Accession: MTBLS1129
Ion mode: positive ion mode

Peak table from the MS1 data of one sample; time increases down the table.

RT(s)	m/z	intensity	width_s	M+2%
5	273.958	2.7e4	3	-
5	255.000	4.5e3	3	-
10	271.920	4.0e3	4	-
11	218.154	1.1e4	13	-
11	255.000	4.0e3	3	-
12	232.930	6.4e3	13	-
14	141.003	5.3e3	2	-
15	214.921	3.3e4	3	-
16	139.989	3.7e4	2	-
16	140.999	8.0e3	3	-
16	156.990	6.2e3	1	-
16	324.137	5.6e3	2	-
16	259.143	4.2e4	1	32
16	307.146	2.0e4	1	-
16	301.115	1.9e4	1	-
16	322.141	1.7e4	1	-
16	303.114	1.4e4	1	-
16	257.128	1.2e4	1	-
16	98.961	9.6e3	2	-
16	299.116	9.1e3	1	-
16	230.889	4.8e3	6	-
16	293.122	4.2e3	3	-
17	265.146	2.4e4	2	41
17	129.139	4.7e4	3	-
17	146.165	3.7e4	2	-
17	112.113	3.2e4	3	-
18	215.225	4.8e3	2	-
18	257.979	5.0e4	2	-
18	245.237	2.1e4	3	-
18	302.039	1.4e4	1	-
18	204.046	1.1e4	3	16
18	216.953	6.7e3	2	-
18	341.103	5.9e3	2	-
18	177.573	4.8e3	2	-
18	223.990	5.1e4	1	-
18	129.021	3.6e4	1	-
18	169.047	3.4e4	2	-
18	141.052	3.1e4	2	-
18	146.030	2.3e4	2	-
18	262.010	2.2e4	1	-
18	239.969	2.1e4	2	-
18	151.036	2.1e4	2	16
18	82.014	1.9e4	2	-
18	198.941	1.8e4	2	-
18	303.037	1.7e4	1	-
18	124.041	1.2e4	2	-
18	125.038	9.9e3	2	-
18	95.060	9.2e3	1	-
18	100.548	8.5e3	2	-
18	275.987	8.0e3	3	-
18	245.000	6.5e3	2	-
18	199.613	6.1e3	2	-
18	186.037	5.4e3	2	-
18	323.094	5.0e3	2	-
18	126.999	4.2e3	1	-
18	164.067	4.1e3	2	-
18	318.029	4.0e3	1	30
18	168.566	4.0e3	2	-
18	300.078	4.0e3	1	-
19	109.076	1.1e4	2	-
19	342.102	9.5e3	1	-
19	126.103	8.1e3	2	-
19	147.113	5.2e4	1	-
19	84.081	2.1e4	2	-
19	218.151	6.9e3	2	-
19	420.972	2.2e4	1	-
19	288.923	1.2e4	1	-
20	578.942	4.2e4	1	-
20	562.969	3.6e4	1	-
20	320.872	3.1e4	1	-
20	443.129	3.1e4	1	-
20	494.980	2.6e4	1	-
20	304.897	2.4e4	1	-
20	459.103	2.2e4	1	-
20	327.056	2.2e4	1	-
20	336.845	1.7e4	2	-
20	291.014	1.6e4	1	-
20	361.002	1.4e4	1	-
20	200.042	1.3e4	2	-
20	189.161	1.1e4	2	-
20	646.930	1.0e4	1	-
20	556.949	9.6e3	1	-
20	630.958	9.2e3	1	-
20	209.049	9.2e3	1	-
20	426.991	9.1e3	1	-
20	158.965	8.0e3	1	-
20	375.142	7.7e3	1	-
20	436.946	6.7e3	2	-
20	322.869	6.6e3	1	-
20	178.060	6.3e3	2	-
20	472.824	5.7e3	1	-
20	540.813	4.1e3	1	-
20	462.866	5.5e4	1	-
20	394.877	5.2e4	1	-
20	216.017	4.8e4	1	-
20	374.977	4.3e4	1	-
20	426.827	4.1e4	1	-
20	290.850	3.3e4	1	-
20	546.827	3.3e4	1	-
20	562.803	3.0e4	1	-
20	219.083	2.8e4	1	-
20	510.955	2.5e4	1	-
20	630.791	2.5e4	1	-
20	594.916	2.4e4	1	-
20	614.816	2.1e4	1	-
20	342.862	2.1e4	1	-
20	387.009	1.9e4	1	-
20	496.813	1.8e4	1	-
20	530.854	1.7e4	1	-
20	480.840	1.7e4	1	-
20	446.893	1.6e4	1	-
20	698.777	1.6e4	1	-
20	378.904	1.5e4	1	-
20	682.803	1.3e4	1	-
20	124.922	1.3e4	1	-
20	526.929	1.2e4	1	-
20	326.889	1.2e4	1	-
20	412.850	1.2e4	1	-
20	367.966	1.0e4	1	-
20	371.034	1.0e4	1	-
20	188.176	8.5e3	2	-
20	106.950	8.1e3	1	-
20	610.891	7.6e3	1	-
20	442.965	7.5e3	1	-
20	351.992	6.0e3	1	-
20	587.902	5.0e3	1	-
20	730.890	4.8e3	1	-
20	514.881	4.8e3	1	-
20	571.932	4.4e3	1	-
20	471.136	4.4e3	1	-
20	231.991	3.9e4	2	-
20	197.102	7.2e3	2	-
20	179.092	5.0e3	2	-
21	201.936	5.2e4	2	-
21	239.921	3.9e4	1	-
21	196.879	2.0e4	1	-
21	213.077	1.7e4	2	-
21	212.853	1.6e4	1	-
21	180.905	8.9e3	2	-
21	203.933	8.7e3	1	-
21	364.908	1.4e4	1	-
21	156.078	3.8e4	2	-
21	158.093	2.9e4	2	-
21	110.071	2.8e4	2	-
21	332.959	2.0e4	2	-
21	348.935	1.9e4	2	-
21	169.987	1.7e4	2	-
21	137.071	1.5e4	2	-
21	185.961	1.5e4	2	-
21	353.057	1.2e4	2	-
21	432.227	1.1e4	1	-
21	399.146	9.4e3	1	-
21	189.136	9.1e3	1	-
21	162.956	8.0e3	1	-
21	290.149	7.8e3	2	-
21	305.920	7.1e3	2	-
21	385.004	5.6e3	1	-
21	321.895	5.1e3	2	-
21	157.109	4.8e3	2	-
21	169.058	4.6e3	1	-
21	452.920	4.2e3	1	-
21	350.930	4.1e3	1	-
22	369.032	1.3e4	2	-
22	125.000	1.0e4	1	-
22	320.978	8.8e3	3	-
22	241.032	7.4e3	2	-
22	467.976	6.6e3	1	-
22	305.003	5.2e3	2	-
22	451.996	4.7e3	1	-
22	483.951	4.3e3	2	-
22	414.003	4.2e3	2	-
22	159.077	3.6e4	1	-
22	489.118	3.2e4	2	-
22	283.020	2.6e4	2	-
22	84.044	1.8e4	2	-
22	298.995	1.7e4	2	-
22	511.101	1.7e4	2	-
22	126.022	1.3e4	2	-
22	276.157	7.4e3	2	-
22	162.345	6.5e3	1	-
22	102.055	6.5e3	1	-
22	304.162	6.0e3	2	-
22	336.951	4.8e3	2	-
22	221.187	4.2e3	2	-
22	365.107	5.3e4	2	-
22	381.082	4.8e4	2	7
22	219.050	2.9e4	2	-
22	324.050	6.5e3	2	-
22	340.022	6.1e3	2	-
22	746.217	3.8e3	2	-
22	543.139	4.1e4	2	7
22	114.067	1.3e4	2	-
22	129.066	1.1e4	2	-
22	292.108	9.5e3	2	-
22	730.243	5.7e3	2	-
22	261.104	5.3e3	2	-
22	262.103	4.1e3	2	-
23	90.055	5.2e4	2	-
23	449.081	5.0e4	2	8
23	527.164	4.8e4	2	3
